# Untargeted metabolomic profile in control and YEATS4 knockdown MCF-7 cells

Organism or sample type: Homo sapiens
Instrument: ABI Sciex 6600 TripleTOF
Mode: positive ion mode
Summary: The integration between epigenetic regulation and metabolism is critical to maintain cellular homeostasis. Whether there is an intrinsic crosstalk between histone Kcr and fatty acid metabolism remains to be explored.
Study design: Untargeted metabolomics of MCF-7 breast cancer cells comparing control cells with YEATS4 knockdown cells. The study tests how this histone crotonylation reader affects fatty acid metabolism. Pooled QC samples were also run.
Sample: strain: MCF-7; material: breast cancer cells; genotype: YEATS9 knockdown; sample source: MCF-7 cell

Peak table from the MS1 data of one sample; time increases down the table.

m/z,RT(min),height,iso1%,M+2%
159.038,3.20,1.5e3,-,-
297.135,3.21,3.9e3,-,-
274.212,3.22,7.5e3,-,-
455.207,3.22,5.9e3,22,-
228.106,3.22,3.9e3,-,-
250.089,3.22,3.2e3,-,-
447.245,3.23,3.4e3,29,-
469.228,3.23,1.8e3,-,-
180.985,3.26,4.4e3,-,-
402.221,3.27,1.7e3,23,-
254.112,3.28,3.3e3,15,-
159.002,3.28,2.6e3,-,-
377.161,3.29,4.2e3,24,-
420.987,3.29,1.5e3,-,-
267.144,3.30,2.9e3,-,-
107.052,3.30,2.3e3,-,-
169.139,3.30,1.6e3,-,-
124.028,3.33,6.5e3,-,-
333.095,3.33,4.9e3,-,-
120.084,3.33,4.6e3,-,-
340.200,3.33,3.9e3,-,-
277.128,3.33,2.2e3,-,-
259.118,3.33,1.5e3,-,-
338.981,3.34,6.8e3,-,-
235.103,3.34,3.2e3,-,-
272.196,3.34,2.0e3,-,-
332.257,3.35,6.9e3,18,-
233.137,3.35,2.1e3,-,-
243.080,3.38,3.1e3,-,-
257.125,3.38,1.5e3,24,-
302.208,3.39,7.3e3,15,-
201.118,3.39,1.8e3,-,-
525.065,3.39,1.4e3,46,-
119.038,3.40,8.6e3,-,-
635.163,3.40,7.6e3,31,12
110.038,3.40,5.8e3,-,-
843.233,3.40,5.1e3,34,13
136.637,3.40,2.8e3,11,-
235.022,3.40,2.5e3,-,-
330.240,3.40,2.2e3,29,-
556.665,3.40,2.2e3,-,-
709.185,3.40,1.7e3,-,-
638.139,3.40,1.5e3,38,-
619.185,3.40,1.5e3,60,29
127.101,3.41,1.5e4,6,-
328.153,3.41,8.5e3,17,-
395.193,3.41,4.9e3,21,-
351.092,3.41,2.6e3,35,-
341.169,3.41,2.2e3,-,-
520.272,3.41,2.1e3,27,-
89.109,3.41,1.9e3,-,-
175.007,3.41,1.7e3,-,-
422.118,3.41,1.7e3,-,-
357.202,3.42,3.4e3,30,-
382.162,3.42,1.7e3,-,-
449.077,3.42,1.5e3,34,-
314.158,3.43,3.8e3,19,-
404.159,3.44,3.3e3,33,-
180.108,3.44,2.4e3,-,-
82.054,3.44,1.7e3,-,-
342.252,3.44,1.7e3,27,-
313.137,3.44,1.4e3,-,-
414.970,3.45,3.9e3,15,-
83.000,3.45,2.4e3,-,-
102.971,3.45,1.9e3,-,-
372.957,3.45,1.5e3,-,-
397.199,3.46,5.2e3,18,-
260.967,3.46,1.4e3,-,-
240.996,3.47,6.3e3,-,-
129.106,3.47,3.5e3,-,-
243.143,3.47,2.4e3,-,-
250.035,3.50,6.0e3,-,-
420.156,3.50,1.6e3,-,-
627.212,3.51,3.9e3,33,-
296.160,3.51,2.8e3,21,-
303.117,3.51,2.5e3,-,-
323.002,3.51,1.9e3,-,-
214.961,3.52,4.6e3,8,-
198.983,3.52,1.5e3,-,-
157.022,3.53,4.2e3,-,-
141.044,3.53,1.7e3,-,-
146.032,3.54,6.7e3,-,-
188.134,3.54,5.4e3,-,-
142.127,3.54,5.1e3,-,-
258.180,3.54,5.0e3,22,-
753.479,3.54,2.2e3,40,13
124.028,3.56,7.9e3,-,-
134.031,3.56,2.3e3,-,-
177.108,3.57,1.5e3,-,-
160.081,3.58,6.7e3,-,-
223.116,3.58,5.6e3,-,-
120.084,3.58,3.5e3,-,-
368.993,3.58,1.7e3,-,-
237.132,3.59,3.9e3,-,-
666.461,3.59,2.9e3,33,-
166.091,3.59,2.0e3,-,-
170.018,3.62,1.5e4,-,-
266.099,3.62,1.1e4,14,-
347.010,3.62,7.9e3,10,-
241.009,3.62,7.6e3,-,-
235.102,3.62,6.3e3,11,-
217.091,3.62,5.9e3,-,-
189.014,3.62,3.8e3,-,-
187.033,3.62,3.2e3,-,-
154.039,3.62,2.2e3,-,-
465.364,3.62,2.1e3,27,-
288.202,3.62,2.1e3,-,-
621.328,3.62,1.7e3,31,-
191.055,3.62,1.6e3,-,-
263.149,3.63,7.1e3,17,-
526.334,3.63,3.4e3,30,-
361.287,3.63,2.6e3,27,-
316.998,3.64,7.4e3,14,-
524.319,3.64,7.2e3,27,-
229.106,3.64,2.4e3,-,-
83.012,3.64,2.4e3,-,-
185.171,3.64,2.0e3,-,-
414.347,3.64,1.8e3,-,-
339.302,3.65,8.8e3,21,-
599.341,3.65,2.7e3,25,-
124.090,3.66,1.1e4,-,-
253.127,3.66,1.1e4,17,-
238.002,3.66,7.1e3,13,26
351.198,3.66,4.6e3,-,-
528.359,3.66,3.7e3,25,-
305.108,3.66,3.0e3,17,-
638.427,3.66,1.7e3,28,-
98.074,3.66,1.4e3,-,-
119.076,3.68,1.0e4,-,-
298.027,3.68,9.5e3,13,33
437.050,3.68,6.9e3,22,60
279.031,3.68,6.0e3,11,38
158.123,3.68,4.4e3,-,-
117.061,3.68,4.2e3,-,-
206.089,3.68,3.4e3,-,-
141.014,3.68,3.4e3,-,-
350.021,3.68,3.1e3,17,41
328.037,3.68,2.9e3,-,-
159.036,3.68,2.8e3,-,-
282.049,3.68,2.3e3,-,-
459.029,3.68,2.2e3,-,-
426.010,3.68,2.2e3,23,36
160.080,3.68,2.1e3,-,-
91.056,3.68,2.0e3,-,-
183.027,3.68,2.0e3,-,-
456.024,3.68,1.8e3,40,49
320.009,3.68,1.6e3,-,-
304.224,3.69,1.4e4,16,-
245.068,3.69,3.5e3,-,-
285.063,3.69,2.4e3,-,-
225.077,3.70,1.2e4,16,7
267.151,3.71,4.8e3,-,-
245.433,3.71,3.7e3,-,-
535.019,3.71,1.9e3,-,-
352.203,3.71,1.8e3,-,-
85.030,3.71,1.5e3,-,-
257.084,3.72,6.7e3,15,-
273.059,3.72,5.0e3,-,-
230.129,3.72,4.1e3,22,-
209.087,3.72,3.1e3,-,-
627.320,3.72,2.3e3,37,-
274.985,3.72,2.3e3,-,-
429.015,3.72,2.1e3,-,-
301.020,3.72,2.0e3,-,-
605.335,3.72,1.7e3,40,-
645.328,3.72,1.7e3,-,-
313.285,3.72,1.6e3,-,-
505.006,3.72,1.4e3,-,-
311.270,3.73,6.6e3,22,-
210.996,3.73,5.4e3,-,-
603.318,3.73,3.6e3,55,-
233.158,3.73,3.0e3,-,-
496.288,3.73,2.8e3,32,-
102.971,3.73,2.2e3,-,-
609.261,3.73,1.8e3,-,-
621.325,3.74,3.5e3,-,-
341.318,3.74,3.2e3,26,-
571.309,3.74,2.8e3,-,-
83.000,3.74,2.4e3,-,-
623.343,3.74,2.4e3,58,-
534.176,3.74,1.6e3,-,-
282.060,3.75,1.3e4,-,-
601.358,3.75,1.1e4,29,-
150.082,3.75,1.1e4,11,-
328.235,3.75,6.4e3,-,-
229.164,3.75,5.4e3,-,-
375.181,3.75,3.5e3,-,-
639.308,3.75,3.2e3,36,-
372.086,3.75,1.8e3,-,-
511.185,3.75,1.6e3,-,-
396.192,3.76,1.0e4,19,-
599.345,3.76,8.5e3,31,-
302.157,3.76,6.9e3,-,-
158.122,3.76,4.6e3,-,-
378.180,3.76,3.8e3,32,-
418.176,3.76,3.0e3,19,-
208.177,3.76,2.1e3,-,-
512.192,3.76,2.0e3,30,-
95.026,3.76,1.8e3,-,-
581.331,3.77,1.1e4,32,-
342.076,3.77,3.8e3,34,-
637.291,3.77,2.8e3,-,-
176.043,3.77,2.4e3,-,-
339.302,3.77,2.1e3,-,-
429.014,3.77,1.5e3,-,-
303.156,3.77,1.5e3,-,-
253.127,3.81,2.0e3,15,-
399.004,3.81,2.0e3,-,-
313.286,3.81,1.6e3,-,-
286.986,3.82,1.1e4,-,-
555.315,3.82,1.1e4,25,-
573.328,3.82,6.0e3,30,-
269.117,3.82,2.0e3,-,-
455.328,3.82,1.8e3,-,-
326.158,3.83,2.7e3,-,-
152.075,3.83,2.3e3,-,-
126.069,3.83,1.7e3,-,-
258.117,3.83,1.4e3,-,-
553.299,3.85,6.0e3,27,-
571.311,3.85,4.8e3,-,-
197.135,3.85,3.0e3,-,-
284.110,3.85,1.8e3,-,-
104.110,3.87,9.0e3,7,-
214.961,3.87,3.3e3,5,-
368.993,3.87,2.4e3,12,-
444.982,3.87,2.2e3,15,-
244.974,3.87,2.1e3,-,-
474.994,3.87,1.5e3,20,-
118.089,3.88,3.9e3,-,-
251.052,3.88,3.1e3,-,-
414.969,3.88,2.4e3,12,-
304.199,3.88,2.3e3,-,-
233.158,3.89,3.2e3,-,-
226.090,3.89,3.2e3,-,-
216.113,3.91,2.4e3,-,-
294.077,3.91,2.1e3,-,-
337.183,3.91,1.8e3,-,-
253.127,3.91,1.5e3,-,-
79.056,3.92,1.5e4,7,-
291.082,3.92,1.4e4,15,-
307.057,3.92,1.2e4,-,-
248.086,3.92,1.1e4,-,-
518.234,3.92,9.0e3,37,22
102.049,3.92,8.6e3,-,-
391.109,3.92,8.4e3,-,-
353.149,3.92,7.0e3,32,-
266.084,3.92,6.8e3,-,-
119.723,3.92,5.5e3,-,-
388.099,3.92,4.6e3,-,-
737.247,3.92,4.4e3,-,-
583.680,3.92,4.2e3,-,-
175.125,3.92,3.4e3,-,-
490.148,3.92,3.2e3,-,-
721.269,3.92,3.2e3,-,-
798.242,3.92,3.0e3,-,-
591.666,3.92,2.6e3,-,-
304.054,3.92,2.4e3,-,-
165.588,3.92,2.3e3,-,-
288.081,3.92,2.2e3,-,-
262.084,3.92,1.9e3,-,-
940.287,3.92,1.7e3,-,-
208.033,3.92,1.5e3,-,-
403.089,3.92,1.5e3,-,-
91.056,3.93,1.3e4,9,-
170.066,3.93,1.3e4,-,-
573.224,3.93,1.2e4,-,-
611.175,3.93,1.1e4,-,-
245.068,3.93,1.1e4,-,-
119.075,3.93,9.7e3,-,-
93.072,3.93,8.7e3,-,-
117.060,3.93,8.5e3,-,-
612.237,3.93,7.3e3,-,-
650.189,3.93,7.2e3,-,-
387.102,3.93,6.1e3,-,-
115.057,3.93,5.6e3,-,-
142.069,3.93,4.8e3,-,-
430.121,3.93,4.6e3,37,-
557.248,3.93,4.4e3,-,-
776.260,3.93,4.0e3,49,-
148.080,3.93,3.8e3,-,-
603.190,3.93,3.7e3,64,-
143.077,3.93,3.7e3,-,-
427.115,3.93,3.3e3,42,-
105.072,3.93,3.3e3,-,-
558.249,3.93,3.0e3,-,-
373.121,3.93,3.0e3,-,-
407.607,3.93,3.0e3,-,-
469.133,3.93,2.9e3,-,-
220.115,3.93,2.5e3,-,-
218.099,3.93,2.4e3,-,-
393.162,3.93,2.3e3,-,-
616.206,3.93,2.2e3,-,-
210.057,3.93,2.1e3,-,-
876.270,3.93,2.1e3,-,-
269.098,3.93,1.7e3,-,-
84.046,3.93,1.4e3,-,-
110.074,3.93,1.4e3,-,-
303.076,3.94,1.2e4,-,-
130.069,3.94,7.7e3,-,-
306.092,3.94,4.5e3,-,-
595.201,3.94,3.3e3,-,-
223.548,3.94,1.6e3,-,-
482.667,3.94,1.5e3,-,-
243.052,3.96,1.1e4,-,-
287.099,3.96,4.3e3,-,-
412.135,3.96,2.7e3,-,-
435.197,3.96,2.6e3,-,-
506.110,3.96,2.3e3,-,-
254.146,3.97,1.1e4,28,-
330.136,3.97,1.0e4,-,-
85.030,3.97,7.4e3,-,-
314.154,3.97,2.5e3,-,-
401.045,3.97,2.1e3,-,-
451.120,3.97,2.1e3,-,-
302.021,3.97,1.8e3,-,-
684.232,3.97,1.7e3,-,-
425.084,3.97,1.7e3,-,-
327.021,3.97,1.4e3,-,-
286.047,3.98,9.0e3,-,-
362.036,3.98,9.0e3,25,-
231.458,3.98,8.2e3,-,-
195.071,3.98,6.9e3,-,-
467.099,3.98,4.3e3,31,-
100.938,3.98,3.7e3,-,-
320.024,3.98,2.9e3,-,-
351.100,3.98,2.4e3,-,-
444.044,3.98,1.7e3,-,-
434.143,3.98,1.7e3,-,-
240.996,3.99,5.3e3,25,-
180.985,3.99,3.8e3,-,-
338.980,3.99,3.4e3,-,-
536.192,3.99,1.9e3,-,-
329.020,3.99,1.9e3,-,-
262.989,3.99,1.4e3,-,-
198.986,3.99,1.4e3,-,-
214.961,4.00,4.2e3,-,-
414.970,4.00,3.0e3,-,-
136.066,4.01,6.1e3,-,-
248.088,4.01,4.5e3,-,-
192.093,4.01,3.9e3,-,-
208.177,4.01,2.1e3,-,-
357.123,4.03,2.9e3,-,-
238.101,4.03,1.8e3,-,-
276.059,4.03,1.7e3,-,-
293.167,4.04,6.8e3,31,-
137.050,4.04,5.9e3,-,-
374.154,4.04,3.9e3,-,-
318.148,4.04,3.9e3,35,-
175.125,4.04,3.6e3,-,-
337.121,4.04,2.8e3,-,-
402.672,4.04,2.4e3,-,-
353.205,4.04,2.2e3,-,-
283.140,4.04,2.2e3,-,-
770.349,4.04,2.2e3,-,-
543.199,4.04,2.0e3,-,-
488.211,4.04,2.0e3,43,-
321.638,4.04,1.9e3,-,-
479.207,4.04,1.8e3,65,-
470.704,4.04,1.6e3,-,-
310.158,4.04,1.6e3,42,-
462.716,4.04,1.6e3,74,-
170.054,4.06,1.5e4,-,-
204.093,4.06,1.4e4,-,-
319.166,4.06,1.3e4,-,-
214.100,4.06,1.2e4,19,-
174.044,4.06,1.2e4,-,-
361.179,4.06,1.1e4,18,-
304.174,4.06,1.1e4,-,-
416.277,4.06,8.2e3,26,-
320.130,4.06,7.9e3,34,-
342.182,4.06,7.7e3,-,-
345.200,4.06,7.5e3,33,14
104.110,4.06,6.6e3,-,-
504.190,4.06,6.3e3,27,10
432.257,4.06,6.2e3,20,-
301.657,4.06,5.7e3,-,-
186.082,4.06,5.6e3,-,-
385.679,4.06,5.2e3,37,-
138.059,4.06,5.0e3,-,-
377.156,4.06,4.6e3,-,-
410.070,4.06,4.5e3,14,-
305.148,4.06,3.6e3,-,-
377.689,4.06,3.6e3,-,-
585.324,4.06,3.4e3,35,-
302.665,4.06,3.1e3,-,-
228.099,4.06,3.0e3,-,-
348.067,4.06,2.9e3,-,-
473.222,4.06,2.9e3,-,-
461.683,4.06,2.8e3,-,-
454.226,4.06,2.8e3,49,-
426.044,4.06,2.7e3,22,-
229.093,4.06,2.5e3,-,-
237.115,4.06,2.5e3,-,-
286.179,4.06,2.4e3,-,-
514.248,4.06,2.3e3,47,-
70.066,4.06,2.3e3,-,-
623.286,4.06,2.2e3,34,-
466.241,4.06,1.9e3,-,-
530.229,4.06,1.8e3,-,-
312.640,4.06,1.8e3,-,-
